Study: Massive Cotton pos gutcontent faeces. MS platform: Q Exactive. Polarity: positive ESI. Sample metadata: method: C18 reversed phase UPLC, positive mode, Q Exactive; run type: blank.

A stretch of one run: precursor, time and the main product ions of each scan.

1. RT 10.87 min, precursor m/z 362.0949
189.962|6%
194.941|15%
207.972|75%
216.928|5%
216.939|9%
217.956|10%
225.982|4%
235.967|100%
238.913|6%
252.928|10%
253.977|9%
276.994|4%
303.059|19%
306.045|6%
321.027|7%
321.069|34%
323.006|24%
339.037|38%

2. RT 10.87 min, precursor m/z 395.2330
58.963|9%
67.004|8%
69.045|45%
144.158|10%
155.117|10%
166.822|9%
170.907|9%
216.925|20%
216.937|12%
379.228|42%
379.314|100%

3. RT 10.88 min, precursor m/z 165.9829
84.012|15%
102.022|32%
115.964|5%
120.033|10%
124.957|6%
125.038|7%
142.967|100%
165.983|12%

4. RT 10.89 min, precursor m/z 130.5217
67.936|23%
76.002|32%
77.999|25%
78.998|13%
85.007|100%
85.946|11%
87.005|35%
88.010|12%
91.055|9%
93.037|9%
97.008|12%
97.015|15%
107.058|16%
108.023|52%
110.020|9%
113.964|14%
115.851|10%
126.972|98%

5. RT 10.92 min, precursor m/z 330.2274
62.022|6%
87.894|5%
107.031|6%
137.008|17%
153.004|39%
155.019|26%
171.014|100%
180.925|8%
217.813|9%
221.102|24%
223.119|27%
239.112|42%
266.020|17%
283.856|6%
284.032|8%
289.036|18%
289.201|10%
307.211|36%

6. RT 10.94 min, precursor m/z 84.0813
56.050|100%
84.081|42%

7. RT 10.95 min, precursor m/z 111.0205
77.999|5%
79.000|32%
88.005|100%
97.010|8%

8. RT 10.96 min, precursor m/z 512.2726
166.945|15%
176.931|8%
194.941|97%
205.969|4%
212.951|29%
217.957|100%
219.985|5%
235.967|15%
258.983|8%
415.195|7%

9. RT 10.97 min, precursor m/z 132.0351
78.999|19%
79.997|14%
88.005|100%
89.003|74%
97.010|14%
98.008|14%
111.021|5%
115.964|11%
117.960|8%
122.020|4%

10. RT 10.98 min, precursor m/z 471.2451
166.946|11%
194.941|100%
205.969|12%
212.951|34%
216.226|9%
216.240|8%
217.957|45%
219.985|10%
227.939|8%
233.113|5%
234.001|10%
235.966|5%
248.015|8%
314.175|4%
414.670|4%
415.195|7%
463.954|4%

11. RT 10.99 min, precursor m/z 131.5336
79.000|28%
88.005|100%
97.010|12%
111.020|5%
115.964|16%

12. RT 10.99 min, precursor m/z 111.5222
79.000|26%
79.997|17%
88.005|100%
89.002|67%
97.010|11%
98.008|9%

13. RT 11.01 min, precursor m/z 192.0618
82.014|8%
86.993|5%
96.996|6%
100.025|8%
110.009|31%
123.965|11%
128.019|100%
146.030|10%
151.035|13%
169.034|5%

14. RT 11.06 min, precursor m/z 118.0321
59.074|9%
76.934|30%
77.006|54%
80.934|6%
92.965|6%
95.016|100%
97.905|6%
111.969|12%
112.967|21%
118.032|16%

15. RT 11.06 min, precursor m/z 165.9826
84.012|8%
102.022|26%
120.033|7%
124.957|5%
142.967|100%
165.983|11%

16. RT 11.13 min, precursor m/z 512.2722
166.946|14%
176.930|7%
194.941|90%
205.969|5%
212.951|25%
217.957|100%
234.001|5%
235.967|12%
248.016|4%
258.983|6%
415.196|5%

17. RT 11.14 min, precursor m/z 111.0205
79.000|39%
88.005|100%
97.010|9%

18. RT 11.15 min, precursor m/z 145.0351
62.930|11%
103.956|12%
121.966|100%
122.019|41%
145.035|4%

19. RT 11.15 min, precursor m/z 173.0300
99.004|5%
104.009|7%
105.935|4%
122.019|41%
128.951|13%
130.159|6%
130.966|6%
131.930|9%
132.004|39%
146.961|5%
148.977|5%
149.940|9%
149.978|4%
150.014|100%
173.030|8%

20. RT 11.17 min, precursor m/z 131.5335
79.000|28%
79.018|5%
88.005|100%
97.010|9%
115.964|14%

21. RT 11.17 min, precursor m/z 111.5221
79.000|26%
79.018|4%
79.997|12%
88.005|100%
89.002|73%
97.010|12%
98.008|8%

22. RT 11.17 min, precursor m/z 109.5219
77.999|100%
87.005|76%

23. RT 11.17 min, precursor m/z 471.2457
76.099|4%
141.119|4%
147.992|4%
166.946|19%
176.930|6%
194.941|100%
205.969|13%
212.951|28%
216.233|15%
217.957|38%
219.985|13%
234.000|18%
235.967|10%
248.016|6%
342.776|4%
415.196|11%
430.035|5%
433.208|5%

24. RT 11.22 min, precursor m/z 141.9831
59.931|7%
100.957|12%
113.964|5%
118.968|100%
141.983|10%

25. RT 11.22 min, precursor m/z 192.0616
82.014|7%
96.996|6%
100.025|8%
110.009|33%
123.965|12%
128.019|100%
146.030|10%
151.035|13%
169.034|4%

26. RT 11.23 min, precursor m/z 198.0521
53.940|4%
74.938|6%
86.974|5%
105.955|3%
112.976|7%
115.940|4%
115.964|78%
126.956|46%
133.950|16%
133.975|16%
144.966|16%
151.960|6%
156.966|22%
156.991|9%
167.982|5%
174.977|5%
198.049|100%

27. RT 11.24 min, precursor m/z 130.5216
67.935|17%
71.930|10%
72.097|9%
76.002|27%
77.999|30%
85.007|100%
87.004|28%
87.016|19%
88.010|16%
89.940|19%
90.005|11%
97.008|21%
97.015|9%
107.951|17%
108.023|40%
113.964|13%
126.972|64%
128.952|9%

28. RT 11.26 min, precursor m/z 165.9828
83.930|5%
84.012|12%
102.022|29%
120.033|9%
124.957|6%
142.967|100%
165.983|11%

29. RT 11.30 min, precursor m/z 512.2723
166.946|14%
176.930|5%
194.941|93%
212.951|29%
217.956|100%
219.985|5%
235.967|14%
258.983|8%
415.195|5%

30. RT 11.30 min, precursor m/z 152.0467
78.999|23%
79.018|9%
88.005|100%
97.010|13%
100.014|7%
111.021|40%
115.964|12%
133.975|8%
138.980|9%
